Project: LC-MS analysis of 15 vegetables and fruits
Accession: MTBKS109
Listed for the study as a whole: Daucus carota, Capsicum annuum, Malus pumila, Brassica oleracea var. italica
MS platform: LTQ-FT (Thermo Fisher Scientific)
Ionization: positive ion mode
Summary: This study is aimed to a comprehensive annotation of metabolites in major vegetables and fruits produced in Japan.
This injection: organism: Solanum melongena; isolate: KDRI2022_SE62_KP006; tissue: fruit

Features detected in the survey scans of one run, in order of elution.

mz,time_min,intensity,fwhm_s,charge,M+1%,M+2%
190.050,36.69,1.6e4,24,-,-,-
441.852,36.69,1.2e4,37,-,-,-
350.180,36.77,5.5e4,63,-,-,-
626.211,36.77,4.1e4,24,-,-,-
1057.235,36.77,1.7e4,37,-,-,-
756.235,36.77,1.5e4,34,-,-,-
420.186,36.84,6.3e4,17,-,-,-
428.112,36.84,5.4e4,24,-,-,-
663.207,36.84,3.3e4,17,-,-,-
789.186,36.90,9.5e4,17,-,-,-
470.228,36.90,5.9e4,31,-,-,-
496.054,36.90,1.5e4,17,-,-,-
1004.305,36.98,9.3e4,17,-,-,-
953.265,36.98,6.2e4,24,1,52,-
502.254,37.05,6.8e4,18,-,-,-
505.168,37.05,2.2e4,18,-,-,-
1087.251,37.09,1.0e5,39,1,48,-
559.611,37.09,9.8e4,39,-,-,-
402.575,37.09,4.4e4,44,-,-,-
391.284,37.09,3.4e4,178,-,-,-
913.204,37.14,1.4e5,35,2,88,-
673.219,37.14,1.4e5,43,-,-,-
614.737,37.14,1.1e5,35,-,-,-
765.252,37.14,9.9e4,16,-,-,-
957.312,37.14,8.4e4,27,-,-,-
671.964,37.14,7.8e4,39,-,-,-
615.790,37.14,6.5e4,39,-,-,-
472.308,37.14,5.6e4,36,-,-,-
354.996,37.14,5.0e4,28,-,-,-
472.139,37.14,4.5e4,27,-,-,-
676.594,37.14,3.5e4,28,-,-,-
355.245,37.14,2.0e4,39,-,-,-
677.017,37.20,1.3e5,35,-,-,-
750.200,37.20,1.1e5,40,-,-,-
355.044,37.20,9.9e4,31,1,33,-
355.159,37.20,9.4e4,35,-,-,-
962.239,37.20,7.9e4,25,-,-,-
748.640,37.20,7.7e4,39,-,-,-
964.822,37.20,7.2e4,35,-,-,-
754.168,37.20,5.4e4,32,-,-,-
724.209,37.20,5.4e4,54,-,-,-
610.566,37.20,4.6e4,47,-,-,-
355.208,37.20,4.1e4,31,-,-,-
474.177,37.20,3.1e4,47,-,-,-
676.604,37.20,2.9e4,35,-,-,-
354.935,37.20,2.6e4,29,-,-,-
354.899,37.20,2.5e4,21,-,-,-
163.039,37.28,1.4e5,31,-,-,-
675.747,37.28,1.2e5,39,-,-,-
925.941,37.28,1.0e5,14,-,-,-
1061.283,37.28,9.3e4,28,-,-,-
533.127,37.28,5.1e4,25,-,-,-
673.643,37.28,2.4e4,35,-,-,-
661.177,37.35,1.0e5,18,-,-,-
393.058,37.35,9.1e4,49,-,-,-
613.676,37.35,7.6e4,28,-,-,-
355.032,37.35,7.6e4,31,-,-,-
416.154,37.35,7.4e4,28,-,-,-
905.219,37.35,6.9e4,35,2,79,-
355.172,37.35,6.1e4,31,-,-,-
355.020,37.35,5.8e4,35,-,-,-
355.184,37.35,5.5e4,31,-,-,-
398.144,37.35,5.2e4,17,-,-,-
442.171,37.35,5.1e4,28,-,-,-
386.144,37.35,4.7e4,28,-,-,-
337.090,37.35,3.3e4,22,-,-,-
354.947,37.35,3.0e4,25,3,84,-
914.710,37.35,2.8e4,18,-,-,-
354.910,37.35,1.9e4,22,-,-,-
731.178,37.44,1.2e5,44,1,38,-
747.170,37.44,6.3e4,35,-,-,-
354.959,37.44,2.8e4,35,-,-,-
728.170,37.51,1.0e5,39,2,64,-
1059.256,37.51,9.3e4,25,-,-,-
753.162,37.51,7.9e4,44,-,-,-
377.083,37.51,4.4e4,42,-,-,-
705.165,37.57,5.3e4,30,-,-,-
738.225,37.62,6.2e4,22,-,-,-
416.285,37.70,1.4e5,18,-,-,-
935.245,37.70,7.0e4,80,-,-,-
345.133,37.70,2.8e4,22,-,-,-
957.313,37.79,8.4e4,20,-,-,-
504.187,37.79,3.0e4,23,-,-,-
468.237,37.86,1.3e5,20,1,26,-
492.186,37.86,7.4e4,20,-,-,-
293.116,37.86,6.6e4,20,-,-,-
248.113,37.86,1.9e4,24,-,-,-
695.744,37.95,1.4e4,20,-,-,-
840.354,38.04,2.3e4,29,-,-,-
829.196,38.04,1.3e4,39,-,-,-
937.260,38.12,3.6e4,48,-,-,-
1025.255,38.12,1.6e4,35,-,-,-
761.219,38.19,6.5e4,29,-,-,-
387.128,38.19,4.8e4,19,-,-,-
819.195,38.19,2.7e4,39,-,-,-
249.096,38.19,1.1e4,19,-,-,-
516.208,38.27,3.7e4,19,-,-,-
901.261,38.27,2.6e4,23,-,-,-
664.272,38.27,2.3e4,44,-,-,-
1214.387,38.27,1.5e4,25,-,-,-
547.201,38.27,1.4e4,30,-,-,-
710.754,38.36,2.4e4,21,-,-,-
351.128,38.36,2.1e4,18,-,-,-
1061.283,38.44,6.2e4,11,-,-,-
1050.351,38.44,2.8e4,35,-,-,-
768.233,38.44,2.4e4,25,-,-,-
406.113,38.44,1.8e4,20,-,-,-
334.139,38.44,1.6e4,16,-,-,-
440.064,38.44,1.4e4,16,-,-,-
245.186,38.50,8.2e4,16,-,-,-
824.323,38.50,7.2e4,25,-,-,-
1413.360,38.50,5.4e4,20,-,-,-
745.138,38.50,4.7e4,20,1,35,-
1271.336,38.50,3.4e4,21,-,-,-
414.095,38.50,1.3e4,16,-,-,-
734.139,38.50,1.2e4,20,-,-,-
456.250,38.54,5.5e4,20,-,-,-
574.274,38.54,4.6e4,16,-,-,-
291.173,38.54,4.0e4,16,-,-,-
729.161,38.54,3.4e4,20,-,-,-
323.055,38.54,2.5e4,25,-,-,-
488.167,38.54,1.8e4,16,-,-,-
959.676,38.54,1.4e4,16,-,-,-
617.234,38.62,1.3e5,25,1,34,-
705.162,38.62,2.5e4,46,-,-,-
488.276,38.70,9.5e4,16,-,-,-
858.311,38.77,7.9e4,19,-,-,-
959.664,38.83,6.4e4,31,-,-,-
670.706,38.83,4.8e4,24,-,-,-
826.340,38.83,3.0e4,20,-,-,-
956.326,38.83,2.9e4,35,-,-,-
920.590,38.88,1.4e5,19,-,-,-
671.962,38.88,1.3e5,25,-,-,-
919.768,38.88,1.2e5,24,-,-,-
183.857,38.88,1.0e5,19,-,-,-
615.790,38.88,8.5e4,18,-,-,-
839.163,38.88,6.3e4,24,-,-,-
562.070,38.88,5.4e4,22,-,-,-
946.223,38.88,4.8e4,23,-,-,-
917.571,38.88,2.8e4,16,2,145,-
928.108,38.94,1.4e5,16,-,-,-
674.480,38.94,1.2e5,21,-,-,-
918.763,38.94,1.2e5,19,-,-,-
919.850,38.94,1.1e5,19,-,-,-
748.641,38.94,1.1e5,31,-,-,-
610.565,38.94,9.6e4,19,-,-,-
964.824,38.94,9.2e4,25,-,-,-
956.742,38.94,4.9e4,18,-,-,-
1405.408,38.94,3.7e4,21,-,-,-
920.960,38.94,3.7e4,18,-,-,-
917.893,38.94,3.1e4,21,-,-,-
967.412,38.99,9.1e4,27,-,-,-
847.058,38.99,6.1e4,30,-,-,-
846.066,38.99,5.6e4,40,-,-,-
415.254,39.03,7.0e4,11,-,-,-
460.312,39.03,6.0e4,14,-,-,-
1124.108,39.03,5.4e4,21,-,-,-
822.310,39.09,8.0e4,20,-,-,-
574.277,39.09,6.7e4,11,-,-,-
603.219,39.17,1.4e5,15,-,-,-
1359.351,39.17,6.5e4,13,-,-,-
975.212,39.17,4.3e4,17,-,-,-
724.213,39.17,2.1e4,17,-,-,-
475.263,39.17,2.1e4,67,-,-,-
794.953,39.22,1.4e5,13,-,-,-
964.814,39.22,4.1e4,18,-,-,-
627.157,39.22,1.8e4,28,-,-,-
432.259,39.28,7.8e4,15,-,-,-
355.707,39.28,5.8e4,11,-,-,-
873.984,39.28,5.6e4,13,-,-,-
826.339,39.28,5.0e4,28,-,-,-
207.138,39.28,2.9e4,17,-,-,-
458.129,39.34,1.3e5,25,-,-,-
773.190,39.34,3.5e4,19,-,-,-
371.206,39.41,5.9e4,15,-,-,-
303.191,39.41,3.0e4,54,-,-,-
710.754,39.41,2.2e4,36,-,-,-
289.176,39.41,1.4e4,25,-,-,-
532.265,39.47,1.4e5,28,1,42,-
821.216,39.47,1.2e5,21,1,26,-
1227.387,39.53,1.2e5,17,1,67,-
909.008,39.53,7.4e4,10,-,-,-
983.489,39.53,5.1e4,14,-,-,-
304.121,39.53,4.5e4,17,-,-,-
654.992,39.53,2.7e4,25,3,97,-
488.176,39.53,1.7e4,18,-,-,-
757.199,39.59,9.4e4,24,1,40,-
462.191,39.59,6.2e4,17,-,-,-
961.220,39.59,2.1e4,17,-,-,-
645.166,39.64,1.4e5,17,1,24,-
483.113,39.64,1.3e5,21,1,26,-
455.155,39.64,7.3e4,38,1,23,-
791.407,39.64,6.7e4,14,-,-,-
496.093,39.64,5.8e4,21,2,50,-
275.091,39.64,5.5e4,38,-,-,-
525.270,39.64,3.9e4,21,-,-,-
488.108,39.64,3.7e4,28,2,51,-
613.155,39.64,3.3e4,17,-,-,-
321.060,39.64,3.2e4,14,-,-,-
793.182,39.64,2.5e4,21,-,-,-
937.674,39.64,2.1e4,14,-,-,-
948.269,39.64,1.8e4,29,-,-,-
976.214,39.64,1.5e4,28,-,-,-
745.544,39.64,1.5e4,35,-,-,-
519.246,39.70,5.8e4,21,-,-,-
487.229,39.70,4.9e4,14,-,-,-
907.252,39.70,3.1e4,16,-,-,-
276.180,39.70,2.9e4,16,-,-,-
1019.271,39.70,2.7e4,22,-,-,-
562.278,39.70,2.7e4,14,-,-,-
964.232,39.70,2.1e4,25,-,-,-
287.222,39.70,1.4e4,27,-,-,-
740.272,39.76,4.9e4,31,2,62,-
745.196,39.76,3.9e4,14,-,-,-
824.316,39.76,1.2e4,27,-,-,-
634.228,39.82,7.6e4,17,1,54,-
515.232,39.82,6.9e4,24,-,-,-
271.081,39.82,2.4e4,21,-,-,-
938.520,39.90,1.4e5,14,-,-,-
842.407,39.90,1.4e5,17,-,-,-
469.763,39.90,1.2e5,14,-,-,-
935.246,39.90,8.6e4,21,-,-,-
440.155,39.90,4.8e4,24,-,-,-
474.168,39.90,4.2e4,31,-,-,-
829.385,39.90,2.0e4,18,-,-,-
495.146,39.90,1.4e4,24,-,-,-
183.065,39.90,1.2e4,17,-,-,-
490.189,39.99,1.3e5,21,-,-,-
311.112,39.99,1.3e5,38,-,-,-
828.997,39.99,3.2e4,24,-,-,-
829.185,39.99,2.2e4,25,-,-,-
1060.255,39.99,1.3e4,25,-,-,-
897.437,40.05,1.2e5,12,-,-,-
693.349,40.05,1.0e5,39,1,48,-
531.318,40.05,6.3e4,15,-,-,-
695.094,40.05,1.8e4,15,-,-,-
721.202,40.05,1.4e4,28,-,-,-
807.198,40.11,3.2e4,20,-,-,-
486.260,40.24,9.3e4,18,-,-,-
675.748,40.40,9.1e4,65,-,-,-
748.640,40.40,7.0e4,37,-,-,-
612.642,40.40,6.5e4,26,-,-,-
964.822,40.40,4.3e4,59,-,-,-
615.791,40.40,3.1e4,67,-,-,-
470.229,40.40,1.3e4,82,-,-,-
522.197,40.49,9.3e4,16,-,-,-
441.839,40.49,2.6e4,43,-,-,-
847.058,40.49,2.1e4,33,-,-,-
523.146,40.56,1.1e5,16,-,-,-
405.154,40.56,9.1e4,29,1,22,-
431.192,40.56,6.5e4,11,-,-,-
690.367,40.56,2.7e4,31,-,-,-
219.149,40.62,3.7e4,14,-,-,-
339.108,40.62,3.2e4,14,-,-,-
543.227,40.62,2.9e4,18,-,-,-
410.181,40.62,2.6e4,22,-,-,-
294.105,40.62,1.3e4,35,-,-,-
917.465,40.67,1.0e5,14,1,54,-
610.271,40.67,3.7e4,15,-,-,-
422.108,40.67,3.5e4,14,-,-,-
527.166,40.73,1.3e5,20,1,33,-
490.186,40.73,1.2e5,15,-,-,-
458.129,40.73,1.0e5,22,1,25,-
724.208,40.73,8.8e4,29,1,31,-
345.133,40.73,7.6e4,30,-,-,-
423.092,40.73,6.4e4,22,-,-,-
557.222,40.73,4.9e4,44,-,-,-
533.130,40.73,4.5e4,25,-,-,-
274.201,40.73,3.0e4,12,-,-,-
450.139,40.73,1.6e4,15,-,-,-
1227.376,40.73,1.5e4,16,-,-,-
785.329,40.79,1.1e5,14,-,-,-
578.253,40.79,7.0e4,19,1,29,-
1155.375,40.79,3.5e4,12,-,-,-
515.119,40.79,3.5e4,25,-,-,-
535.179,40.79,3.5e4,12,-,-,-
357.119,40.79,3.3e4,12,-,-,-
387.129,40.79,2.1e4,15,-,-,-
881.195,40.79,1.9e4,14,-,-,-
787.196,40.79,1.6e4,15,-,-,-
1026.317,40.86,2.4e4,25,-,-,-
689.169,40.86,2.2e4,28,-,-,-
436.124,40.90,1.2e5,19,1,26,-
720.362,40.90,3.7e4,15,1,38,-
522.619,40.90,3.3e4,33,2,42,-
530.605,40.90,3.0e4,29,-,-,-
567.350,40.93,7.7e4,18,1,27,-
947.243,40.93,5.2e4,56,1,56,-
1104.540,40.93,3.6e4,19,-,-,-
547.203,40.93,2.1e4,15,-,-,-
1006.487,40.98,9.1e4,12,-,-,-
785.196,40.98,7.5e4,60,1,38,-
1006.235,40.98,5.9e4,12,2,102,-
466.187,40.98,2.0e4,11,-,-,-
721.198,40.98,1.6e4,21,-,-,-
532.181,41.04,2.4e4,13,-,-,-
551.213,41.09,1.1e5,16,1,27,-
431.191,41.09,8.0e4,13,1,20,-
304.121,41.09,7.5e4,17,-,-,-
610.271,41.09,5.3e4,13,1,25,-
833.217,41.09,3.6e4,35,-,-,-
413.180,41.09,3.4e4,22,-,-,-
970.284,41.14,1.1e5,21,1,52,-
279.170,41.14,7.3e4,28,-,-,-
935.246,41.14,4.8e4,21,-,-,-
593.244,41.14,3.6e4,13,-,-,-
822.301,41.14,1.1e4,31,-,-,-
738.443,41.20,1.3e5,22,1,44,-
1461.242,41.20,8.8e4,14,-,-,-
725.375,41.20,7.9e4,17,1,42,-
430.331,41.20,4.7e4,19,-,-,-
520.333,41.20,4.6e4,14,-,-,-
293.123,41.20,3.9e4,16,-,-,-
499.108,41.20,3.3e4,19,-,-,-
984.300,41.20,2.8e4,24,-,-,-
1120.595,41.20,2.7e4,41,-,-,-
846.070,41.20,2.3e4,31,-,-,-
680.742,41.26,1.1e5,21,2,80,-
558.222,41.26,3.3e4,14,-,-,-
840.137,41.26,1.4e4,17,-,-,-
356.105,41.26,1.3e4,92,-,-,-
936.276,41.32,1.3e5,21,-,-,-
900.495,41.41,5.2e4,18,-,-,-
918.249,41.41,4.1e4,30,2,85,-
755.180,41.49,3.3e4,18,-,-,-
440.311,41.49,1.8e4,60,-,-,-
845.083,41.49,1.2e4,40,-,-,-
356.133,41.56,5.4e4,22,-,-,-
950.263,41.56,2.0e4,21,-,-,-
373.113,41.62,7.6e4,18,-,-,-
1067.306,41.62,3.7e4,28,-,-,-
677.019,41.70,1.4e5,51,-,-,-
675.748,41.70,1.1e5,37,-,-,-
673.220,41.70,1.1e5,28,-,-,-
843.097,41.70,7.7e4,28,-,-,-
964.817,41.70,7.1e4,22,-,-,-
962.236,41.70,7.0e4,54,-,-,-
610.565,41.70,4.5e4,28,-,-,-
847.058,41.70,3.1e4,28,-,-,-
369.118,41.78,8.1e4,23,-,-,-
282.097,41.78,2.1e4,20,-,-,-
751.776,41.78,1.9e4,33,-,-,-
293.102,41.86,7.2e4,25,-,-,-
965.255,41.95,1.3e5,19,-,-,-
533.130,41.95,7.9e4,24,-,-,-
189.127,41.95,5.2e4,14,-,-,-
835.229,41.95,3.5e4,59,-,-,-
723.361,41.95,3.0e4,41,-,-,-
409.116,41.95,1.3e4,50,-,-,-
936.277,42.10,1.3e5,26,1,48,17
721.197,42.10,1.1e5,24,1,44,-
1299.327,42.10,1.1e5,46,1,65,37
368.191,42.10,6.0e4,26,-,-,-
333.154,42.10,5.6e4,21,1,12,-
297.133,42.10,4.4e4,19,-,-,-
787.206,42.10,3.6e4,26,-,-,-
949.262,42.10,3.5e4,43,1,64,-
627.155,42.10,3.0e4,19,-,-,-
695.220,42.10,2.7e4,24,-,-,-
389.120,42.10,1.5e4,14,-,-,-
400.088,42.27,3.3e4,21,-,-,-
218.102,42.27,3.0e4,35,-,-,-
628.245,42.37,4.8e4,16,-,-,-
336.191,42.45,6.6e4,15,-,-,-
286.110,42.45,4.8e4,21,-,-,-
642.240,42.45,3.0e4,21,-,-,-
644.256,42.45,1.9e4,40,-,-,-
705.165,42.45,1.7e4,21,-,-,-
821.213,42.54,9.4e4,20,1,41,-
994.461,42.54,8.7e4,20,-,-,-
648.275,42.54,5.0e4,35,-,-,-
710.751,42.54,4.4e4,20,-,-,-
422.301,42.54,3.0e4,20,-,-,-
1124.101,42.54,1.8e4,45,-,-,-
847.067,42.54,1.3e4,49,-,-,-
501.244,42.61,1.1e5,19,-,-,-
407.074,42.61,4.5e4,30,-,-,-
391.100,42.61,2.9e4,30,-,-,-
935.248,42.61,2.0e4,46,-,-,-
533.129,42.70,1.2e5,30,1,28,-
724.207,42.70,1.2e5,25,1,41,-
386.144,42.70,1.1e5,25,1,22,-
754.254,42.70,5.9e4,19,-,-,-
414.175,42.70,5.5e4,19,-,-,-
515.118,42.70,4.0e4,25,-,-,-
709.744,42.70,3.6e4,29,-,-,-
177.055,42.70,2.8e4,19,-,-,-
964.824,42.70,2.6e4,56,-,-,-
773.193,42.70,2.4e4,19,-,-,-
967.413,42.70,2.0e4,56,-,-,-
959.681,42.70,1.7e4,78,-,-,-
846.067,42.70,1.4e4,46,-,-,-
323.206,42.77,9.2e4,30,-,-,-
370.243,42.77,5.8e4,20,-,-,-
838.235,42.77,5.6e4,25,-,-,-
570.317,42.77,5.1e4,20,-,-,-
297.133,42.77,4.6e4,20,-,-,-
351.165,42.77,3.8e4,20,-,-,-
340.232,42.77,2.7e4,35,-,-,-
579.208,42.77,1.8e4,25,-,-,-
